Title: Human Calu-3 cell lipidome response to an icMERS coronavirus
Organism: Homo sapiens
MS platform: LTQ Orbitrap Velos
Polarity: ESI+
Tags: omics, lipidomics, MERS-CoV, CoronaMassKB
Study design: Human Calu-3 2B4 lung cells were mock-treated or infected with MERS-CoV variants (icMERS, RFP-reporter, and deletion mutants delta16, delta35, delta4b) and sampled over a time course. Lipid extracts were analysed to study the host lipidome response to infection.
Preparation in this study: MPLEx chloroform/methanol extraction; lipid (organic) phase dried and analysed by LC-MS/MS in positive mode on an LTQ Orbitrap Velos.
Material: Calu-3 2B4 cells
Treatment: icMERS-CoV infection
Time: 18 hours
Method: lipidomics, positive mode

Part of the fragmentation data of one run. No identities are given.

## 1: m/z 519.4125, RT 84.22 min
501.365,"100"
459.212,"51"
461.287,"24"
445.349,"17"
437.170,"17"
502.386,"16"
460.249,"16"
431.381,"15"
475.283,"12"
434.249,"12"
483.399,"12"
503.228,"11"
438.091,"10"
435.217,"10"
462.170,"10"
375.407,"8"
415.117,"7"
253.113,"6"
335.073,"6"
510.251,"5"
405.383,"5"
401.358,"5"

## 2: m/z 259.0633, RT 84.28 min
217.118,"100"
241.258,"58"
156.893,"47"
199.057,"22"
215.058,"20"
240.263,"17"
213.209,"15"
216.230,"15"
177.068,"14"
173.948,"12"
201.133,"11"
242.238,"11"
189.242,"9"
135.020,"8"
231.161,"7"
151.044,"7"
230.116,"6"
119.048,"6"
212.174,"5"
202.991,"5"
114.973,"4"
161.159,"4"

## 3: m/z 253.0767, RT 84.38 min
210.971,"100"
235.167,"73"
193.069,"52"
196.144,"22"
195.174,"13"
138.166,"12"
236.252,"11"
169.038,"10"
217.173,"8"
178.135,"6"
150.898,"6"
197.078,"5"
207.202,"5"
179.080,"4"
137.041,"4"
123.019,"3"
175.076,"3"
165.133,"3"
147.036,"2"
189.171,"2"
152.042,"2"

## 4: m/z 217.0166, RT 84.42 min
157.069,"100"
199.155,"76"
173.066,"74"
155.102,"49"
175.077,"19"
161.133,"18"
189.129,"11"
115.114,"10"
158.028,"9"
200.113,"9"
159.094,"8"
156.127,"7"
181.985,"5"
129.029,"5"
171.098,"5"
175.969,"4"
174.069,"4"
197.917,"3"
131.067,"2"
82.999,"2"

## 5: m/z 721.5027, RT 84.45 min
703.600,"100"
661.548,"62"
663.543,"42"
704.589,"36"
639.314,"35"
397.421,"22"
637.218,"21"
636.552,"18"
713.011,"18"
640.358,"15"
633.609,"15"
662.720,"13"
184.098,"13"
685.597,"12"
679.453,"12"
660.475,"12"
497.304,"11"
664.370,"11"
615.586,"11"
537.699,"11"
677.735,"10"
597.602,"10"

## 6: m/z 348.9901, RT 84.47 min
331.173,"100"
289.182,"31"
291.076,"29"
267.017,"28"
332.230,"20"
186.984,"19"
330.241,"18"
313.236,"16"
321.290,"14"
305.256,"13"
307.120,"12"
211.059,"10"
261.098,"9"
249.160,"8"
123.088,"8"
264.103,"8"
303.229,"7"
279.246,"7"
149.016,"7"
340.852,"6"
293.146,"6"
275.229,"6"

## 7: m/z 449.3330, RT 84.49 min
179.026,"100"
149.022,"97"
109.101,"61"
138.000,"57"
431.304,"46"
359.081,"43"
220.161,"39"
286.733,"35"
220.896,"33"

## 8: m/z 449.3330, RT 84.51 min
431.394,"100"
389.192,"45"
291.160,"30"
141.028,"27"
290.140,"23"
391.235,"22"
432.446,"20"
367.213,"17"
405.297,"14"
413.473,"13"
142.121,"13"
289.168,"11"
390.298,"11"
309.168,"10"
308.260,"10"
393.357,"8"
85.030,"8"
364.001,"8"
361.426,"8"
440.742,"7"
387.400,"7"
377.248,"7"

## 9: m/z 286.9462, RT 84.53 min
104.997,"100"
269.165,"43"
205.125,"19"
228.985,"17"
245.150,"16"
227.029,"16"
270.221,"11"
241.281,"10"
244.126,"9"
226.163,"5"
183.128,"5"
177.021,"5"
268.286,"4"
169.119,"4"
213.185,"4"
181.060,"4"
189.134,"3"
243.179,"3"
251.249,"3"
175.080,"2"
155.051,"2"
179.129,"2"

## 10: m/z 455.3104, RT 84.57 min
437.278,"100"
395.286,"61"
372.996,"61"
397.228,"39"
371.171,"28"
438.263,"26"
325.294,"25"
329.272,"20"
315.238,"20"
367.288,"19"
370.133,"19"
209.138,"15"
323.285,"15"
381.348,"13"
396.234,"12"
359.277,"11"
413.358,"9"
311.239,"8"
411.071,"8"
269.020,"8"
309.264,"8"
251.263,"8"

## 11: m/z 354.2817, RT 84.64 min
103.008,"100"
175.003,"56"
337.211,"30"
336.217,"25"
294.168,"9"
269.094,"5"
295.092,"4"
318.124,"4"
296.119,"4"
312.234,"3"
267.141,"3"
319.261,"3"
266.182,"3"
270.001,"2"

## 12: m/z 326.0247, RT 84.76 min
266.986,"100"
224.978,"56"
223.994,"30"
267.010,"21"
249.973,"15"
98.984,"12"
266.005,"11"
267.993,"7"
233.035,"5"
163.034,"3"
153.069,"3"
174.991,"2"
197.077,"2"
183.023,"2"

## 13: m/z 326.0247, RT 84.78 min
267.004,"100"
309.204,"34"
250.994,"25"
245.033,"12"
285.144,"11"
308.349,"9"
197.088,"9"
133.039,"7"
266.275,"7"
291.288,"6"
137.033,"6"
310.292,"5"
253.145,"5"
269.162,"5"
268.089,"4"
174.953,"4"
183.138,"4"
281.349,"4"
284.166,"3"
239.154,"3"
225.091,"3"
283.199,"3"

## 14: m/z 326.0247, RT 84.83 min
266.988,"100"
266.005,"43"
224.978,"18"
223.978,"3"
222.993,"3"

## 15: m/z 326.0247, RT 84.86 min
266.028,"100"
308.270,"47"
267.035,"36"
307.352,"30"
265.130,"13"
309.277,"13"
241.115,"8"
268.189,"6"
86.067,"6"
263.263,"5"
291.305,"5"
284.297,"5"
252.191,"5"
193.021,"5"
280.324,"4"
238.087,"4"
269.289,"4"
237.258,"4"
283.209,"3"
290.310,"3"
182.119,"3"
220.133,"3"

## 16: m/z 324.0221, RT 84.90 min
306.205,"100"
264.038,"88"
265.001,"58"
305.300,"53"
307.238,"25"
238.969,"23"
282.184,"20"
179.044,"17"
266.040,"17"
281.285,"14"
263.235,"10"
289.245,"9"
287.274,"9"
280.229,"9"
209.062,"9"
278.237,"8"
180.006,"8"
261.152,"7"
235.081,"7"
189.077,"7"
268.204,"7"
288.141,"6"

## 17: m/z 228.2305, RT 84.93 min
128.079,"100"
210.164,"99"
167.906,"97"
211.068,"56"
187.040,"39"
170.063,"36"
186.068,"33"
169.074,"29"
192.197,"18"
182.139,"14"
185.006,"10"
140.022,"8"
102.087,"8"
135.977,"7"
116.134,"6"
171.116,"6"
200.181,"6"
172.152,"6"
158.099,"6"
152.150,"5"
193.095,"5"
122.157,"5"

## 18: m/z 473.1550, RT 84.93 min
195.035,"100"
417.218,"73"
361.156,"65"
237.081,"19"
116.967,"19"
305.093,"13"
296.942,"12"
103.075,"10"
399.198,"7"
386.852,"5"
319.107,"5"
199.007,"5"
320.971,"4"
441.243,"4"
403.435,"4"
219.788,"4"
295.142,"4"

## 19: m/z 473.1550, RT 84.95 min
236.983,"100"
417.182,"72"
455.348,"26"
415.212,"19"
413.155,"16"
195.048,"10"
454.458,"9"
456.266,"9"
391.078,"8"
287.046,"6"
399.257,"6"
385.248,"6"
361.225,"5"
414.025,"4"
427.137,"4"
429.257,"4"
388.076,"4"
437.367,"4"
341.219,"3"
431.096,"3"
367.125,"3"
397.228,"3"

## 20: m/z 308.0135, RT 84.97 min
290.165,"100"
267.012,"50"
248.079,"40"
291.303,"39"
289.203,"19"
266.229,"18"
249.172,"16"
222.932,"15"
250.098,"13"
234.156,"10"
177.956,"10"
149.959,"6"
263.304,"6"
137.030,"6"
273.313,"5"
138.055,"5"
280.244,"5"
176.133,"5"
226.075,"5"
121.055,"5"
167.930,"4"
197.002,"4"

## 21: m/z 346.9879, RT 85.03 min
329.261,"100"
288.961,"37"
287.169,"20"
311.193,"17"
330.178,"17"
187.012,"14"
265.023,"13"
301.222,"12"
151.057,"10"
338.280,"10"
304.169,"9"
231.095,"9"
227.030,"9"
259.141,"8"
305.108,"8"
275.196,"8"
283.093,"7"
285.218,"7"
290.277,"5"
328.270,"5"
291.133,"5"
205.069,"5"

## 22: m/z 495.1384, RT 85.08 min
259.064,"100"
439.202,"66"
383.140,"43"
327.077,"14"
217.017,"3"
95.085,"2"

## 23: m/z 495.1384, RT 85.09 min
259.038,"100"
439.227,"91"
477.379,"24"
435.317,"10"
413.239,"7"
437.239,"6"
476.493,"6"
383.155,"4"
409.850,"3"
451.405,"3"
309.110,"3"
478.478,"3"
434.400,"2"
407.284,"2"

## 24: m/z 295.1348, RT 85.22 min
277.157,"100"
237.059,"33"
235.079,"24"
178.954,"16"
207.100,"10"
253.103,"10"
221.112,"9"
278.265,"8"
259.153,"8"
137.083,"7"
193.122,"7"
123.037,"5"
223.218,"5"
241.151,"5"
213.174,"4"
249.202,"4"
217.169,"4"
233.251,"4"
252.130,"4"
239.190,"3"
181.058,"3"
236.090,"3"

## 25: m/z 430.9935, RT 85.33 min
98.984,"100"
104.992,"78"
311.293,"68"
208.952,"52"
210.950,"27"
312.299,"12"
343.014,"8"
320.919,"7"
123.117,"5"
316.922,"5"
186.994,"5"
348.989,"5"
427.214,"4"
342.021,"4"
354.678,"4"
268.037,"3"
242.116,"3"
113.093,"3"
141.821,"3"
274.951,"3"

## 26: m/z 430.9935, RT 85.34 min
311.326,"100"
320.904,"98"
413.343,"67"
318.963,"59"
349.022,"58"
371.208,"35"
373.189,"30"
237.062,"27"
412.445,"24"
104.977,"21"
343.171,"18"
346.143,"16"
387.247,"16"
208.986,"15"
414.315,"15"
345.214,"11"
395.317,"11"
211.007,"9"
259.084,"8"
389.279,"7"
421.502,"7"
388.297,"7"

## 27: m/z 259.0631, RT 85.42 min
217.059,"100"
240.927,"67"
156.974,"58"
199.090,"38"
177.045,"37"
242.042,"31"
215.164,"23"
229.241,"20"
200.124,"19"
203.160,"19"
231.057,"18"
185.103,"17"
201.122,"12"
90.005,"11"
213.165,"11"
174.094,"11"
223.117,"10"
202.160,"9"
189.216,"8"
218.262,"7"
216.157,"7"
145.059,"7"

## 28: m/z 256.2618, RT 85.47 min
238.159,"100"
239.106,"64"
196.081,"40"
214.137,"21"
221.124,"12"
137.085,"11"
198.209,"10"
213.086,"10"
197.170,"10"
182.084,"8"
215.104,"7"
124.037,"6"
211.188,"6"
111.146,"6"
212.128,"5"
116.074,"5"
140.998,"5"
179.202,"5"
171.087,"5"
142.056,"5"
220.256,"5"
219.222,"4"

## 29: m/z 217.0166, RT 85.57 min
156.994,"100"
199.064,"53"
173.011,"45"
155.084,"34"
115.024,"9"
158.010,"9"
175.055,"9"
111.099,"7"
114.118,"7"
175.998,"7"
156.033,"6"
129.031,"6"
189.107,"6"
193.982,"3"
129.919,"2"
198.182,"2"
123.014,"2"

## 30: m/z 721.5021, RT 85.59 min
703.726,"100"
661.608,"74"
704.587,"46"
663.535,"43"
637.332,"24"
702.585,"24"
639.257,"23"
184.050,"20"
635.568,"19"
685.741,"19"
636.475,"18"
469.541,"18"
660.781,"16"
662.395,"15"
633.653,"15"
664.562,"14"
659.708,"13"
533.421,"12"
686.485,"11"
549.603,"11"
520.857,"10"
606.479,"10"

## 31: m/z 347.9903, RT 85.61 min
331.242,"100"
289.051,"22"
291.183,"21"
267.060,"15"
330.266,"13"
306.804,"11"
273.143,"10"
303.312,"10"
332.176,"9"
261.189,"9"
321.390,"8"
293.288,"7"
313.336,"7"
290.237,"6"
302.240,"6"
264.826,"6"
287.212,"6"
305.161,"5"
221.132,"5"
251.234,"5"
249.126,"5"
187.062,"5"

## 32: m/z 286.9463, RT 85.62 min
104.992,"100"
177.067,"10"
205.043,"3"
204.956,"3"

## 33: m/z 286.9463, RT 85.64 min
104.925,"100"
269.174,"33"
228.911,"21"
205.099,"15"
213.061,"13"
177.066,"10"
268.200,"9"
227.090,"9"
245.072,"7"
191.131,"7"
259.164,"7"
270.088,"7"
241.209,"5"
251.124,"5"
155.036,"5"
201.958,"5"
243.037,"5"
147.023,"4"
203.057,"4"
244.061,"4"
223.987,"4"
228.113,"4"

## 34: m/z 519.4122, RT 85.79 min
501.428,"100"
459.302,"49"
461.223,"31"
437.072,"21"
502.387,"19"
445.376,"13"
435.128,"11"
433.910,"11"
483.394,"10"
371.233,"10"
475.277,"9"
460.181,"9"
462.234,"9"
431.370,"8"
354.969,"6"
473.366,"6"
413.183,"6"
419.234,"5"
503.303,"5"
311.218,"5"
361.383,"5"
465.475,"5"

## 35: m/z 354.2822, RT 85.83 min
103.008,"100"
175.065,"53"
337.275,"32"
336.243,"25"
294.264,"7"
268.988,"5"
296.258,"4"
318.245,"4"
308.285,"3"
272.046,"3"
295.243,"3"
319.258,"3"
312.341,"2"

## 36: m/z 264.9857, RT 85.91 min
222.976,"100"
264.986,"84"
223.977,"20"
221.992,"9"
247.241,"9"
247.971,"3"
97.101,"3"
135.116,"2"
149.132,"2"
95.085,"2"
109.101,"2"

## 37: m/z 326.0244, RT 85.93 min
224.978,"100"
266.986,"95"
223.994,"47"
98.984,"15"
249.973,"15"
233.035,"14"
267.011,"14"
153.069,"10"
267.992,"7"
266.005,"7"
251.046,"6"
215.025,"5"
163.034,"4"
229.101,"3"
207.974,"2"
171.079,"2"
141.996,"2"
245.147,"2"

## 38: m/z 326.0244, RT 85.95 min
266.967,"100"
309.154,"32"
250.946,"32"
197.004,"12"
245.038,"11"
266.312,"10"
308.195,"9"
285.159,"8"
133.011,"7"
137.006,"6"
310.220,"6"
253.151,"6"
269.152,"6"
182.967,"4"
177.067,"4"
174.883,"3"
268.081,"3"
283.140,"3"
181.016,"3"
123.043,"3"
178.981,"2"
265.195,"2"

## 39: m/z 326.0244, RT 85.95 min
266.988,"100"
266.005,"44"
224.978,"18"
223.977,"4"
265.004,"3"
222.993,"2"

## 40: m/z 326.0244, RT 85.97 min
266.013,"100"
308.215,"34"
267.078,"27"
307.271,"22"
309.175,"15"
265.083,"9"
268.178,"8"
290.186,"5"
238.168,"5"
284.204,"5"
264.200,"4"
193.111,"4"
182.012,"4"
289.361,"4"
233.204,"3"
249.271,"3"
252.169,"3"
123.041,"3"
86.109,"3"
181.049,"3"
241.177,"3"
196.181,"3"

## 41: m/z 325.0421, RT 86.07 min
265.016,"100"
307.257,"84"
266.027,"24"
267.050,"23"
306.182,"18"
251.188,"14"
289.108,"12"
308.204,"9"
237.121,"9"
279.312,"9"
243.141,"8"
181.112,"7"
263.195,"7"
264.112,"7"
193.147,"6"
283.102,"6"
282.146,"6"
195.177,"6"
211.149,"5"
209.138,"4"
268.178,"4"
137.026,"4"

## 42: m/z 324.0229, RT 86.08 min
264.986,"100"
222.976,"41"
264.002,"41"
238.999,"5"

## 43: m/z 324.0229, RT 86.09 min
306.296,"100"
264.108,"73"
305.204,"52"
264.987,"48"
307.223,"40"
239.083,"26"
266.099,"21"
282.212,"19"
179.057,"17"
263.201,"14"
235.147,"11"
250.088,"9"
209.019,"9"
281.114,"8"
180.010,"8"
249.189,"7"
287.293,"6"
210.099,"6"
193.138,"6"
222.013,"5"
139.125,"5"
262.267,"5"

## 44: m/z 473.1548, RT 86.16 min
417.218,"100"
195.035,"66"
237.082,"49"
361.154,"27"
103.075,"13"
104.992,"9"
296.938,"7"
116.967,"5"
211.093,"5"
268.017,"4"
453.397,"4"
131.876,"4"
320.823,"4"
150.076,"4"
99.122,"3"

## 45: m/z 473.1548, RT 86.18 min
237.027,"100"
417.285,"87"
455.371,"27"
413.245,"17"
415.203,"13"
456.436,"12"
195.030,"8"
388.250,"8"
385.337,"6"
391.172,"6"
437.326,"6"
454.445,"6"
414.250,"5"
429.405,"5"
412.250,"5"
416.256,"5"
411.405,"4"
287.161,"4"
399.343,"4"
341.332,"4"
325.223,"4"
311.295,"3"

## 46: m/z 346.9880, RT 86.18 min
104.992,"100"
184.985,"24"
285.176,"19"
193.082,"19"
123.079,"19"
292.037,"19"
230.264,"18"
320.714,"17"
329.162,"17"
275.185,"16"
343.330,"16"
123.924,"15"
153.023,"15"
284.728,"15"
213.832,"13"

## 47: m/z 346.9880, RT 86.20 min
329.246,"100"
287.087,"56"
264.969,"29"
289.092,"24"
186.994,"24"
330.247,"21"
161.053,"15"
301.356,"15"
259.255,"15"
262.117,"13"
219.149,"12"
305.091,"11"
286.293,"11"
177.002,"10"
328.315,"9"
203.039,"8"
123.136,"8"
311.345,"8"
285.331,"7"
237.259,"6"
125.003,"6"
207.261,"5"

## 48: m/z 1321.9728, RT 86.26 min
1304.506,"100"
1262.153,"58"
1264.358,"55"
1239.661,"48"
1313.759,"48"
1286.077,"41"
1157.924,"38"
679.812,"36"
1122.341,"34"
670.769,"33"
1303.775,"27"
1260.336,"27"
1015.188,"25"
1305.256,"22"
1233.303,"21"
1195.486,"20"
747.007,"20"
1243.363,"20"
1041.120,"18"
1236.867,"18"
785.199,"18"
1186.832,"17"

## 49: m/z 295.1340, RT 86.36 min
277.218,"100"
235.089,"29"
237.226,"28"
278.280,"14"
179.067,"13"
253.263,"9"
259.263,"8"
207.128,"8"
221.083,"7"
249.227,"7"
137.047,"6"
239.250,"6"
151.014,"6"
267.095,"5"
251.207,"5"
233.234,"5"
217.207,"4"
181.155,"4"
213.091,"4"
99.030,"4"
139.093,"4"
225.233,"4"

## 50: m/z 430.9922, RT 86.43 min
98.984,"100"
311.294,"85"
104.992,"55"
208.953,"27"
312.296,"17"
210.951,"9"
343.016,"6"
184.986,"4"
330.930,"3"
395.995,"3"
278.966,"3"
297.936,"3"
315.784,"3"
119.936,"2"
124.875,"2"

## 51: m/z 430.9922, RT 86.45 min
311.315,"100"
320.872,"66"
413.334,"58"
349.057,"57"
318.896,"50"
371.159,"35"
312.296,"26"
373.254,"23"
104.993,"22"
237.063,"21"
343.159,"17"
395.320,"15"
414.380,"11"
208.844,"11"
387.279,"9"
346.077,"8"
370.239,"8"
389.239,"7"
372.431,"7"
353.206,"6"
273.187,"6"
388.320,"6"

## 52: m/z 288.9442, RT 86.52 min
104.992,"100"
106.086,"48"
227.200,"24"
172.971,"13"
174.914,"10"
228.203,"4"
229.032,"4"
207.963,"3"
206.955,"3"
271.167,"3"

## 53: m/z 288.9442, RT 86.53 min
106.043,"100"
104.916,"70"
271.192,"59"
227.175,"32"
229.072,"29"
231.067,"19"
88.091,"19"
272.251,"15"
107.069,"12"
201.165,"10"
191.109,"9"
243.255,"9"
206.940,"9"
253.272,"8"
261.195,"8"
246.097,"7"
230.105,"6"
205.192,"6"
245.096,"6"
123.144,"6"
228.096,"6"
203.042,"5"

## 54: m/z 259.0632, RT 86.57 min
217.052,"100"
156.894,"65"
241.228,"52"
242.147,"29"
177.011,"27"
199.072,"21"
215.170,"13"
231.102,"11"
185.213,"11"
216.225,"11"
240.213,"8"
159.039,"8"
213.166,"8"
147.073,"8"
152.069,"7"
161.017,"7"
175.095,"7"
193.215,"6"
137.140,"6"
201.086,"6"
174.057,"5"
203.163,"5"

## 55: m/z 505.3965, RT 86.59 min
487.447,"100"
445.201,"39"
488.399,"31"
496.987,"22"
431.362,"14"
447.420,"14"
423.124,"14"
469.450,"11"
463.326,"11"
446.255,"8"
420.175,"8"
424.179,"7"
459.417,"7"
417.383,"7"
421.288,"6"
461.012,"6"
496.303,"6"
347.274,"6"
429.283,"5"
462.263,"5"
418.312,"5"
387.353,"4"

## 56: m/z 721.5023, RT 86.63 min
703.681,"100"
661.728,"60"
663.538,"52"
704.757,"38"
702.789,"37"
636.360,"33"
685.795,"31"
639.500,"22"
606.633,"20"
660.860,"19"
662.743,"18"
664.293,"18"
637.423,"17"
677.876,"15"
539.405,"14"
184.067,"12"
591.520,"12"
289.305,"11"
433.791,"11"
429.352,"11"
575.900,"10"
676.009,"10"

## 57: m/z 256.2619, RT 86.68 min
238.175,"100"
239.186,"71"
196.187,"34"
198.096,"16"
214.139,"15"
221.179,"15"
137.053,"13"
168.168,"9"
197.175,"9"
170.171,"8"
200.179,"8"
195.117,"8"
144.014,"6"
179.219,"6"
88.046,"6"
212.993,"6"
199.046,"5"
186.013,"5"
181.059,"5"
125.132,"5"
156.197,"4"
178.201,"4"

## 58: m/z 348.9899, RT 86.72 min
331.249,"100"
289.233,"35"
266.834,"32"
291.110,"26"
330.300,"20"
288.265,"16"
261.248,"15"
332.358,"15"
149.127,"9"
290.118,"8"
307.053,"8"
317.278,"7"
137.135,"7"
303.337,"7"
264.124,"7"
321.305,"6"
305.253,"6"
187.020,"6"
313.351,"6"
314.245,"5"
123.161,"5"
292.329,"5"

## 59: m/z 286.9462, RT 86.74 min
104.992,"100"
177.067,"11"
205.043,"3"
224.965,"3"

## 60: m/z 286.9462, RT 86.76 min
104.978,"100"
269.197,"33"
228.895,"21"
204.989,"20"
227.039,"13"
212.991,"12"
245.070,"11"
176.974,"9"
268.289,"9"
244.283,"9"
251.204,"7"
155.053,"6"
270.155,"5"
225.013,"5"
227.996,"5"
252.137,"5"
259.240,"5"
226.148,"5"
195.199,"5"
159.027,"4"
245.960,"4"
203.007,"3"

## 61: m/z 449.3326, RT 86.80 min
431.398,"100"
389.261,"53"
291.179,"28"
142.064,"23"
391.222,"21"
432.344,"21"
141.040,"17"
290.197,"16"
367.261,"16"
363.975,"12"
390.161,"12"
309.204,"11"
335.108,"8"
433.256,"8"
413.326,"8"
343.198,"8"
288.784,"8"
368.105,"8"
375.384,"8"
347.207,"7"
365.019,"7"
349.181,"7"

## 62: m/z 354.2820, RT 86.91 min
102.994,"100"
175.117,"56"
337.246,"35"
336.257,"24"
294.107,"8"
269.133,"6"
297.176,"4"
296.247,"4"
318.358,"3"
267.119,"3"
319.238,"3"
295.141,"3"
266.147,"2"
310.210,"2"
270.059,"2"
312.140,"2"

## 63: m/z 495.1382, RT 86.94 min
259.064,"100"
439.202,"65"
383.140,"45"
327.077,"13"
217.017,"3"
